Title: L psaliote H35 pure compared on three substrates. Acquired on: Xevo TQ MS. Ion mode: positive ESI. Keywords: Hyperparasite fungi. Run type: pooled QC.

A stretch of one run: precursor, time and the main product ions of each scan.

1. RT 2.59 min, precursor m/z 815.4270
86.098 <62>
95.047 <44>
113.045 <58>
120.085 <48>
145.026 <80>
166.086 <71>
177.057 <60>
179.076 <50>
245.183 <100>
248.107 <72>
292.130 <43>
297.073 <43>
397.083 <42>
409.011 <50>
419.044 <36>
436.167 <39>
440.169 <36>
472.159 <50>
517.138 <38>
551.020 <44>
593.417 <44>
594.575 <63>
606.914 <40>
621.169 <53>
623.055 <69>
638.003 <45>
642.008 <36>
742.041 <53>

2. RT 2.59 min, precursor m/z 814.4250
109.027 <37>
121.066 <36>
135.044 <38>
140.075 <70>
153.060 <47>
177.044 <40>
177.056 <41>
190.042 <38>
233.167 <64>
246.183 <44>
258.065 <57>
266.092 <38>
274.084 <85>
279.178 <100>
295.006 <43>
368.111 <52>
380.040 <46>
391.072 <53>
400.138 <39>
424.140 <40>
488.064 <37>
495.136 <43>
527.047 <40>
540.025 <37>
562.165 <52>
632.176 <46>
777.206 <44>
795.256 <40>

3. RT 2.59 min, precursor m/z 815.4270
86.100 <100>
120.078 <100>
136.063 <41>
140.073 <39>
145.031 <84>
166.054 <66>
177.055 <72>
212.085 <68>
266.104 <56>
271.172 <77>
278.088 <33>
319.973 <59>
337.002 <34>
380.111 <33>
426.091 <35>
441.983 <34>
455.032 <47>
468.062 <48>
507.969 <62>
526.095 <38>
599.391 <65>
632.223 <37>
644.012 <41>
646.241 <50>
684.276 <65>
714.294 <32>
794.209 <77>
798.257 <66>

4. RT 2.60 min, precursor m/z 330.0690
116.107 <48>
123.119 <27>
176.069 <32>
207.062 <13>
223.061 <18>
262.072 <14>
270.085 <20>
270.169 <15>
272.125 <20>
283.107 <13>
284.096 <14>
285.074 <100>
285.124 <13>
286.079 <13>
286.108 <15>
287.139 <16>
288.176 <12>
299.106 <27>
302.108 <35>
311.103 <24>
311.136 <18>
312.115 <37>
313.088 <19>
313.117 <47>
314.068 <14>
314.106 <28>
314.144 <12>
315.130 <12>

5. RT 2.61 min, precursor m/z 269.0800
110.059 <11>
134.059 <16>
161.067 <11>
164.072 <20>
213.100 <11>
214.060 <20>
222.114 <71>
223.112 <16>
226.087 <24>
227.117 <17>
228.103 <22>
240.099 <12>
242.086 <11>
244.098 <20>
250.074 <27>
250.102 <42>
251.077 <15>
252.064 <100>
252.101 <17>
252.160 <31>
253.059 <12>
253.086 <16>
253.103 <33>
254.080 <53>
254.106 <80>
255.060 <11>
255.085 <16>
255.113 <30>

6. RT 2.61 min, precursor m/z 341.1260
101.060 <17>
154.086 <28>
211.074 <18>
211.121 <38>
242.077 <18>
277.155 <34>
284.091 <23>
295.140 <19>
296.134 <19>
298.136 <21>
302.103 <17>
312.191 <20>
316.078 <18>
322.105 <51>
322.132 <22>
323.100 <41>
323.138 <19>
324.081 <32>
324.094 <19>
324.124 <100>
324.160 <23>
325.082 <26>
325.121 <24>
325.175 <20>
326.102 <60>
326.135 <68>
327.132 <28>

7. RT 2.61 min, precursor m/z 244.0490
134.060 <12>
160.075 <40>
176.071 <8>
184.077 <15>
188.109 <12>
189.064 <8>
198.092 <11>
200.073 <7>
202.085 <17>
204.064 <17>
215.079 <7>
216.066 <22>
216.102 <100>
217.062 <40>
217.108 <11>
218.075 <12>
218.114 <17>
225.106 <7>
226.054 <8>
226.087 <59>
227.093 <15>
228.066 <22>
228.090 <11>
228.104 <15>
229.055 <7>
229.098 <10>
229.114 <9>
230.080 <22>

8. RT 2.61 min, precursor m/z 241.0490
122.062 <7>
136.076 <7>
160.074 <50>
182.059 <9>
184.079 <16>
188.106 <12>
197.107 <11>
198.088 <8>
199.084 <11>
201.060 <8>
202.084 <12>
209.070 <22>
211.072 <8>
212.069 <12>
213.085 <7>
213.102 <9>
214.080 <10>
216.067 <10>
216.103 <100>
217.060 <29>
217.110 <9>
223.096 <8>
225.100 <16>
226.049 <8>
226.085 <41>
228.095 <9>
229.073 <10>
241.052 <14>

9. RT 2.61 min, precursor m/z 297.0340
132.042 <17>
137.022 <16>
157.078 <17>
176.090 <33>
216.123 <17>
227.104 <18>
228.098 <16>
230.079 <16>
242.085 <15>
250.119 <21>
253.095 <15>
254.116 <17>
254.141 <36>
255.066 <24>
268.094 <21>
269.080 <88>
278.097 <63>
279.063 <31>
279.089 <22>
279.109 <28>
280.068 <18>
280.108 <17>
281.088 <39>
282.045 <30>
282.071 <27>
282.113 <100>
282.129 <59>
283.076 <20>

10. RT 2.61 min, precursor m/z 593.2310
136.058 <10>
457.181 <16>
462.026 <15>
466.989 <10>
475.125 <12>
478.023 <11>
490.021 <23>
492.157 <18>
496.030 <15>
506.022 <15>
517.179 <10>
524.023 <35>
524.053 <12>
533.215 <31>
534.015 <27>
534.222 <10>
535.021 <15>
543.195 <11>
551.023 <12>
552.024 <100>
553.032 <29>
554.023 <14>
564.207 <10>
574.201 <21>
575.173 <11>
577.180 <14>
577.218 <10>
578.170 <11>

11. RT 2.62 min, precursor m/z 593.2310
109.029 <5>
165.052 <6>
421.161 <6>
442.178 <5>
457.182 <7>
462.008 <6>
462.026 <10>
468.009 <7>
475.123 <5>
475.192 <6>
478.041 <8>
479.146 <7>
490.022 <10>
491.014 <5>
492.143 <16>
493.141 <7>
524.036 <11>
533.218 <10>
534.013 <13>
552.021 <44>
553.021 <25>
554.023 <6>
575.168 <10>
576.157 <9>
576.211 <5>
577.218 <6>
578.222 <5>
593.239 <100>

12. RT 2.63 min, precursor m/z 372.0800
166.085 <33>
202.077 <40>
208.094 <38>
214.105 <38>
234.075 <68>
242.079 <40>
258.065 <35>
259.115 <35>
275.102 <76>
296.092 <43>
298.116 <40>
302.151 <40>
311.136 <40>
312.087 <72>
312.127 <33>
328.110 <40>
328.130 <37>
330.160 <29>
332.022 <62>
333.028 <58>
334.040 <55>
353.142 <55>
354.122 <68>
354.143 <36>
356.112 <100>
356.147 <46>
357.112 <73>
358.133 <32>

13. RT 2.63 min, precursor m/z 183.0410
70.066 <4>
83.051 <8>
96.041 <5>
97.968 <4>
111.046 <5>
129.015 <5>
140.049 <5>
141.022 <5>
141.051 <6>
145.031 <5>
146.059 <4>
156.083 <5>
157.082 <4>
158.079 <5>
165.004 <4>
165.052 <4>
166.050 <100>
167.034 <25>
167.059 <35>
168.043 <4>
168.090 <5>
183.043 <4>

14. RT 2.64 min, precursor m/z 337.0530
117.032 <11>
135.042 <10>
145.028 <17>
163.039 <100>
164.043 <9>
225.087 <7>
238.058 <7>
276.121 <11>
278.124 <7>
279.058 <7>
280.097 <7>
287.104 <7>
292.091 <17>
294.105 <10>
295.111 <8>
299.048 <7>
306.101 <6>
308.136 <9>
318.096 <27>
318.136 <11>
319.100 <13>
320.121 <16>
321.121 <14>
322.094 <11>
322.110 <8>
322.134 <17>
323.080 <6>
323.130 <12>

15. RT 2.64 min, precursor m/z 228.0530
141.069 <6>
142.052 <6>
156.081 <10>
174.093 <27>
182.082 <5>
183.051 <7>
183.076 <7>
184.058 <12>
186.089 <10>
187.084 <13>
189.054 <10>
193.051 <12>
198.090 <7>
199.083 <7>
200.074 <7>
200.108 <6>
201.086 <10>
202.085 <100>
203.090 <10>
210.087 <9>
211.074 <7>
212.073 <11>
213.059 <10>
213.077 <12>
213.095 <6>
213.111 <8>
214.054 <6>
215.058 <6>

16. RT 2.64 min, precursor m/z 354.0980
144.103 <44>
192.065 <44>
222.099 <100>
225.084 <32>
275.124 <33>
284.084 <28>
293.124 <28>
294.111 <38>
296.089 <28>
308.117 <23>
310.158 <28>
311.145 <31>
312.046 <25>
312.117 <26>
324.097 <25>
328.114 <61>
335.134 <29>
336.108 <27>
336.133 <41>
337.145 <43>
337.170 <34>
338.100 <59>
338.141 <45>
339.095 <34>
339.114 <25>
339.135 <22>
340.105 <52>
354.093 <97>

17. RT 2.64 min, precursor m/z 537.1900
135.044 <100>
140.071 <48>
171.067 <48>
188.072 <38>
213.086 <38>
248.091 <89>
262.111 <64>
274.107 <93>
300.080 <37>
326.104 <49>
354.095 <87>
382.090 <42>
439.149 <44>
449.070 <85>
451.123 <36>
453.097 <40>
457.160 <48>
477.116 <37>
493.209 <38>
495.130 <60>
496.131 <36>
498.111 <42>
518.229 <41>
519.186 <99>
520.191 <45>
521.206 <39>
522.125 <54>
522.220 <37>

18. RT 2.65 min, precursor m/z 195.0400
110.071 <8>
138.067 <100>
139.070 <9>
180.064 <22>

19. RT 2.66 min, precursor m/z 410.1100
154.085 <5>
238.053 <16>
293.063 <10>
310.090 <100>
311.096 <13>
323.146 <3>
325.156 <11>
367.093 <3>
367.135 <7>
369.150 <5>
391.182 <6>
392.132 <14>
393.147 <4>
394.130 <4>

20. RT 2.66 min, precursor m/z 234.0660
95.050 <34>
96.055 <13>
112.077 <29>
148.075 <7>
154.086 <11>
173.106 <21>
175.095 <7>
178.090 <7>
178.124 <21>
187.117 <7>
188.072 <7>
190.086 <11>
192.065 <7>
192.120 <46>
193.122 <10>
194.021 <7>
195.090 <35>
202.085 <29>
206.119 <35>
209.048 <6>
215.117 <100>
216.069 <9>
216.123 <19>
217.066 <13>
218.117 <9>
219.025 <10>
219.062 <11>
219.087 <8>

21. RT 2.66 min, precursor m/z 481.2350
109.031 <20>
109.067 <25>
278.101 <15>
312.095 <16>
318.081 <17>
350.103 <100>
352.103 <21>
368.074 <17>
378.091 <16>
394.086 <37>
394.105 <33>
419.165 <20>
420.123 <20>
420.157 <19>
421.103 <20>
421.129 <19>
423.131 <19>
437.107 <33>
437.134 <18>
462.124 <24>
463.110 <20>
463.139 <22>
463.192 <24>
464.144 <33>
465.135 <33>
465.179 <18>
466.164 <26>
466.216 <19>

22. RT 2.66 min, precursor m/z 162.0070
116.050 <14>
120.042 <7>
120.051 <5>
134.062 <5>
135.044 <7>
136.075 <6>
144.044 <100>
145.046 <13>
147.061 <5>

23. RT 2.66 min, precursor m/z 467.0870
109.028 <18>
153.052 <12>
154.086 <69>
192.065 <9>
193.050 <15>
228.084 <18>
251.995 <8>
262.112 <10>
280.119 <15>
296.025 <9>
337.089 <14>
357.137 <9>
379.096 <29>
381.111 <100>
382.110 <24>
383.094 <18>
423.121 <98>
424.122 <17>
425.129 <15>
426.144 <8>
427.119 <85>
428.115 <15>
448.160 <9>
449.137 <13>
450.167 <12>
451.125 <14>
451.166 <10>
453.081 <14>

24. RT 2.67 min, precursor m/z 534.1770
135.044 <31>
193.052 <28>
230.078 <43>
248.090 <52>
274.105 <72>
292.120 <33>
314.132 <33>
333.126 <42>
351.083 <34>
367.117 <27>
379.074 <47>
391.079 <28>
409.093 <44>
418.057 <28>
433.101 <34>
444.043 <34>
451.107 <36>
476.174 <39>
481.114 <72>
488.056 <62>
491.070 <30>
493.093 <40>
515.203 <33>
516.190 <100>
517.180 <27>
517.208 <37>
518.175 <34>
519.148 <32>

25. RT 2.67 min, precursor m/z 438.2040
206.081 <8>
264.123 <17>
280.117 <4>
292.118 <25>
293.121 <5>
347.160 <8>
377.206 <5>
405.203 <100>
406.206 <27>
407.208 <4>

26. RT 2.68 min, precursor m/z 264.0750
125.056 <12>
136.062 <14>
162.058 <16>
203.079 <16>
203.090 <22>
204.107 <22>
206.080 <54>
206.102 <52>
207.087 <13>
217.103 <44>
218.082 <15>
220.099 <21>
220.121 <14>
222.049 <26>
222.093 <15>
222.105 <12>
232.097 <100>
233.097 <14>
235.118 <19>
237.072 <22>
238.087 <16>
245.100 <37>
246.080 <12>
246.109 <34>
247.106 <14>
248.033 <17>
248.093 <50>
249.097 <11>

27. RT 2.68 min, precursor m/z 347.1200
206.080 <31>
235.058 <34>
248.097 <18>
250.127 <26>
250.157 <21>
256.054 <25>
266.010 <29>
284.058 <17>
286.110 <32>
288.123 <37>
295.096 <28>
304.108 <19>
307.041 <23>
309.075 <18>
316.082 <36>
316.133 <100>
317.137 <27>
319.085 <18>
328.084 <28>
328.117 <20>
328.152 <24>
329.111 <47>
329.146 <25>
330.094 <17>
330.136 <53>
331.132 <44>
332.104 <30>
332.122 <18>

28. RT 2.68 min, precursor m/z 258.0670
123.046 <28>
124.052 <18>
125.062 <15>
146.062 <15>
183.093 <12>
200.104 <15>
202.089 <55>
204.032 <16>
211.089 <34>
212.084 <13>
214.076 <12>
215.083 <14>
216.103 <15>
226.082 <15>
229.085 <14>
230.087 <26>
230.120 <14>
239.084 <32>
240.103 <26>
241.067 <13>
241.090 <24>
242.042 <30>
242.078 <100>
242.121 <14>
243.082 <42>
243.111 <24>
244.103 <15>
245.107 <18>

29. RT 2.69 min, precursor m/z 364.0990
180.060 <8>
233.040 <18>
236.112 <13>
266.097 <23>
282.005 <8>
305.153 <8>
319.128 <6>
321.160 <6>
322.140 <6>
323.158 <9>
332.111 <100>
333.116 <11>
334.125 <17>
345.200 <10>
346.107 <8>
346.137 <10>
346.175 <7>
347.105 <9>
347.158 <17>
347.185 <7>
348.093 <7>
348.115 <9>
348.134 <7>
348.155 <6>
349.095 <7>
349.120 <6>
349.151 <17>

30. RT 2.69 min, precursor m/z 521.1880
86.097 <87>
135.042 <44>
140.072 <39>
166.050 <45>
193.049 <38>
195.067 <32>
200.138 <41>
237.121 <36>
248.094 <48>
255.111 <33>
263.110 <40>
274.113 <52>
313.224 <100>
314.105 <34>
379.147 <42>
381.143 <37>
420.137 <31>
425.081 <46>
436.093 <41>
462.162 <46>
478.157 <55>
488.175 <31>
503.186 <59>
503.217 <33>
504.133 <42>
506.149 <42>
506.190 <41>
506.220 <41>

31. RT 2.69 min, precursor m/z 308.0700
96.046 <12>
180.086 <8>
204.029 <13>
205.033 <35>
222.039 <57>
223.044 <100>
224.046 <22>
249.128 <10>
251.036 <25>
252.035 <11>
261.052 <14>
262.067 <10>
264.116 <17>
274.067 <8>
275.054 <12>
279.066 <13>
279.077 <10>
289.051 <43>
290.061 <20>
290.101 <26>
291.107 <14>
292.080 <10>
292.099 <10>
292.117 <14>
293.089 <9>
294.111 <13>

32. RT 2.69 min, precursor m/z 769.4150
83.052 <48>
103.052 <47>
113.061 <89>
180.037 <48>
226.114 <47>
236.144 <64>
256.057 <65>
286.041 <86>
313.115 <54>
342.138 <62>
354.268 <56>
355.190 <53>
384.138 <55>
395.147 <49>
397.209 <77>
404.122 <100>
436.076 <50>
448.170 <58>
451.128 <54>
459.094 <50>
464.102 <59>
479.121 <78>
566.941 <66>
571.182 <72>
639.312 <54>
641.222 <74>
752.368 <51>
754.282 <87>

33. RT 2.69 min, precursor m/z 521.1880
86.095 <46>
135.042 <60>
136.075 <40>
166.051 <38>
171.118 <80>
222.079 <37>
236.094 <43>
284.085 <42>
313.217 <100>
319.083 <66>
348.125 <44>
365.099 <38>
404.157 <40>
406.109 <44>
433.115 <44>
463.137 <56>
477.180 <44>
478.115 <38>
481.146 <46>
489.152 <58>
502.140 <40>
502.201 <36>
503.126 <36>
503.170 <42>
503.202 <86>
504.182 <74>
505.210 <38>
506.129 <57>

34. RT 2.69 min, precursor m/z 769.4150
113.061 <45>
137.051 <100>
163.042 <39>
194.087 <40>
243.136 <89>
295.033 <63>
298.998 <38>
303.210 <44>
320.042 <40>
379.035 <38>
413.127 <47>
435.111 <48>
450.070 <41>
463.179 <56>
490.041 <42>
545.165 <63>
551.230 <39>
593.242 <55>
608.160 <39>
621.093 <42>
651.218 <40>
680.194 <45>
724.352 <41>
732.287 <42>
734.249 <40>
751.393 <82>
755.274 <48>
769.423 <66>

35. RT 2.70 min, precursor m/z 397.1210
136.062 <7>
162.078 <16>
180.089 <4>
204.089 <5>
208.109 <4>
222.100 <100>
223.102 <14>
243.145 <4>

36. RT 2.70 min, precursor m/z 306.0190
166.050 <5>
167.033 <4>
194.045 <6>
204.030 <20>
222.040 <100>
222.079 <4>
223.043 <12>
232.060 <3>
250.034 <17>
250.071 <5>
260.055 <6>
278.068 <12>
288.050 <26>
289.052 <5>

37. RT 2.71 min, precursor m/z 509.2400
113.061 <13>
192.112 <7>
193.098 <8>
207.126 <8>
208.108 <13>
209.139 <4>
210.123 <8>
225.134 <5>
243.145 <11>
337.183 <5>
339.203 <20>
340.204 <4>
355.197 <58>
356.199 <12>
357.210 <9>
381.212 <12>
397.208 <100>
398.211 <22>
399.219 <7>
493.264 <6>

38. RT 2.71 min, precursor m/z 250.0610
188.070 <3>
232.097 <100>
233.100 <15>
234.108 <4>

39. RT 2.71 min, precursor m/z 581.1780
221.036 <26>
224.013 <27>
251.047 <26>
254.010 <22>
262.027 <27>
263.067 <19>
264.045 <35>
266.060 <19>
279.036 <26>
281.065 <22>
296.056 <27>
297.068 <22>
305.049 <25>
343.088 <32>
344.074 <24>
346.083 <46>
358.082 <20>
361.095 <82>
363.106 <23>
373.094 <29>
379.087 <19>
391.105 <43>
395.085 <24>
416.114 <18>
433.115 <100>
434.122 <46>
471.130 <22>
563.182 <22>

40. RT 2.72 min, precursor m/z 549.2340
86.093 <45>
140.072 <64>
166.053 <69>
265.117 <41>
295.092 <43>
351.081 <52>
363.105 <52>
374.137 <45>
377.165 <50>
377.187 <44>
378.128 <42>
418.153 <82>
419.191 <44>
420.190 <57>
434.154 <59>
453.081 <55>
489.232 <61>
491.214 <92>
508.130 <42>
516.177 <100>
517.184 <49>
519.232 <47>
530.200 <50>
531.210 <78>
532.154 <42>
532.207 <57>
533.212 <76>
534.182 <65>

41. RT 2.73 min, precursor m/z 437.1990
264.124 <5>
292.117 <10>
294.133 <26>
295.137 <4>
306.134 <3>
349.212 <3>
377.207 <100>
378.210 <23>
379.212 <3>
405.202 <57>
406.206 <15>
419.217 <8>

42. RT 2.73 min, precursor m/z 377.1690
236.091 <10>
243.090 <5>
266.122 <5>
294.134 <100>
295.136 <17>
296.138 <3>
319.165 <3>
349.213 <11>
360.165 <5>
364.150 <4>

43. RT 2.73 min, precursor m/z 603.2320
308.077 <74>
309.079 <15>
326.089 <12>
421.161 <70>
422.099 <8>
422.167 <17>
423.113 <6>
439.170 <26>
440.117 <20>
440.173 <6>
441.126 <6>
441.188 <20>
442.190 <9>
453.188 <100>
454.191 <30>
458.122 <9>
471.195 <15>
473.211 <10>
553.204 <21>
562.110 <12>
563.114 <5>
571.220 <11>
573.218 <19>
585.228 <75>
586.224 <17>
586.245 <7>
587.234 <6>
603.239 <38>

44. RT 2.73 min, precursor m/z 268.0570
149.109 <24>
163.125 <18>
173.110 <8>
191.118 <80>
192.114 <8>
192.125 <12>
207.065 <12>
209.113 <11>
209.126 <40>
213.091 <11>
223.085 <12>
225.111 <15>
226.083 <17>
227.140 <10>
229.089 <11>
240.112 <8>
242.115 <11>
250.076 <12>
250.107 <14>
251.074 <16>
251.137 <100>
252.065 <10>
252.104 <17>
252.143 <26>
253.093 <13>
253.110 <15>
254.101 <16>
268.057 <10>

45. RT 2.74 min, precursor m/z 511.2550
113.060 <41>
115.086 <9>
135.046 <7>
192.113 <15>
193.098 <28>
195.111 <10>
209.130 <19>
210.128 <20>
227.147 <9>
228.130 <9>
248.091 <5>
269.150 <5>
304.165 <5>
321.192 <7>
339.202 <45>
357.213 <6>
381.213 <100>
382.217 <24>
397.139 <5>
399.223 <62>
400.214 <5>
400.229 <12>
466.209 <5>
492.207 <5>
493.265 <12>
494.205 <9>
495.184 <9>
496.189 <6>

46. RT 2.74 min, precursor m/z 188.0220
118.067 <27>
142.067 <13>
143.048 <13>
144.079 <26>
145.074 <12>
145.086 <17>
146.059 <100>
146.071 <23>
148.075 <15>
150.049 <12>
151.058 <12>
159.080 <15>
160.070 <28>
160.082 <21>
161.078 <12>
161.109 <16>
162.094 <29>
163.038 <10>
163.123 <20>
169.031 <14>
170.057 <10>
170.068 <24>
172.041 <20>
173.059 <24>
173.107 <10>
174.053 <14>
174.073 <14>

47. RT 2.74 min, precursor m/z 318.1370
146.057 <8>
161.109 <6>
188.072 <28>
205.097 <5>
218.075 <6>
238.053 <14>
257.092 <5>
258.079 <5>
260.059 <5>
260.084 <7>
273.118 <5>
274.111 <5>
276.124 <5>
278.012 <6>
279.077 <5>
288.127 <6>
290.101 <6>
300.090 <6>
300.129 <12>
301.083 <6>
301.106 <8>
301.127 <7>
301.152 <8>
302.078 <5>
302.136 <9>
303.139 <7>
304.158 <6>
318.133 <100>

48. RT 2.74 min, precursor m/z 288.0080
109.064 <22>
137.058 <19>
140.072 <15>
153.057 <20>
166.088 <14>
180.062 <34>
204.027 <38>
204.067 <15>
216.070 <13>
228.099 <24>
229.089 <25>
230.079 <19>
230.109 <62>
244.096 <21>
244.133 <17>
246.118 <16>
247.064 <29>
247.118 <18>
248.089 <17>
257.093 <15>
260.057 <22>
270.077 <30>
270.116 <28>
271.106 <100>
272.093 <39>
272.130 <26>
273.075 <18>
273.119 <26>

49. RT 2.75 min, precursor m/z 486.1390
354.120 <100>
355.122 <19>

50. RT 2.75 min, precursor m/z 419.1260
102.054 <5>
194.084 <7>
243.088 <26>
244.091 <5>
341.125 <3>
359.135 <10>
377.146 <39>
378.146 <8>
383.136 <25>
384.139 <6>
401.146 <100>
402.149 <23>
403.154 <4>

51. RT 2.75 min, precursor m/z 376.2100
214.122 <5>
220.094 <6>
232.095 <6>
236.092 <5>
243.088 <45>
278.119 <25>
279.131 <6>
280.137 <25>
294.134 <100>
295.136 <23>
303.171 <5>
340.083 <5>
347.160 <10>
348.116 <5>
348.143 <21>
349.213 <7>
350.148 <6>
358.101 <14>
358.140 <7>
358.167 <8>
358.234 <13>
359.108 <14>
359.135 <8>
360.129 <9>
360.174 <8>
361.153 <10>
362.166 <9>
376.207 <8>
